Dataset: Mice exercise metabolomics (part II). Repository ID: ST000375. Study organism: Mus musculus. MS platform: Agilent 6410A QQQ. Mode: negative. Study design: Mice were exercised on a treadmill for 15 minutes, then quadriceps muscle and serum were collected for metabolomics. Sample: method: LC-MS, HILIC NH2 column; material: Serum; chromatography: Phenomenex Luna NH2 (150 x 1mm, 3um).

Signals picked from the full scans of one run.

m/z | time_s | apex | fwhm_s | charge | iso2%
332.923 | 1161 | 1.0e3 | 13 | - | -
276.935 | 1161 | 7.6e2 | 17 | - | -
194.913 | 1162 | 1.7e3 | 14 | - | -
426.029 | 1162 | 1.4e3 | 8 | - | -
335.904 | 1162 | 1.3e3 | 18 | - | -
198.958 | 1162 | 9.7e2 | 9 | - | -
330.925 | 1163 | 2.1e3 | 22 | - | -
162.847 | 1163 | 1.7e3 | 9 | - | -
156.952 | 1163 | 7.0e2 | 20 | - | -
174.962 | 1164 | 1.6e3 | 21 | - | -
505.278 | 1164 | 8.0e2 | 26 | - | -
208.079 | 1164 | 6.9e2 | 7 | - | -
193.061 | 1164 | 6.7e2 | 11 | - | -
257.821 | 1165 | 1.7e3 | 13 | - | -
155.951 | 1166 | 9.7e2 | 26 | - | -
314.913 | 1167 | 1.7e3 | 12 | - | -
219.854 | 1167 | 1.2e3 | 12 | - | -
285.105 | 1167 | 1.0e3 | 18 | - | -
260.926 | 1167 | 7.4e2 | 27 | - | -
515.289 | 1167 | 7.0e2 | 18 | - | -
214.921 | 1168 | 1.8e3 | 9 | - | -
297.829 | 1168 | 1.6e3 | 12 | - | -
134.900 | 1168 | 1.1e3 | 17 | - | -
198.963 | 1168 | 1.1e3 | 9 | - | -
333.802 | 1168 | 6.7e2 | 25 | - | -
195.039 | 1168 | 6.7e2 | 17 | - | -
221.846 | 1169 | 9.9e2 | 32 | - | -
337.902 | 1170 | 1.6e3 | 55 | - | -
397.867 | 1170 | 9.2e2 | 37 | - | -
212.937 | 1170 | 8.8e2 | 12 | - | -
299.823 | 1171 | 1.6e3 | 59 | - | -
115.079 | 1171 | 9.0e2 | 6 | - | -
259.820 | 1171 | 7.2e2 | 11 | - | -
518.855 | 1171 | 6.8e2 | 24 | - | -
214.917 | 1172 | 1.8e3 | 36 | - | -
433.299 | 1172 | 1.7e3 | 71 | - | -
160.845 | 1173 | 1.9e3 | 59 | - | -
171.141 | 1173 | 9.3e2 | 22 | - | -
880.022 | 1173 | 7.7e2 | 87 | - | -
365.891 | 1173 | 7.4e2 | 17 | - | -
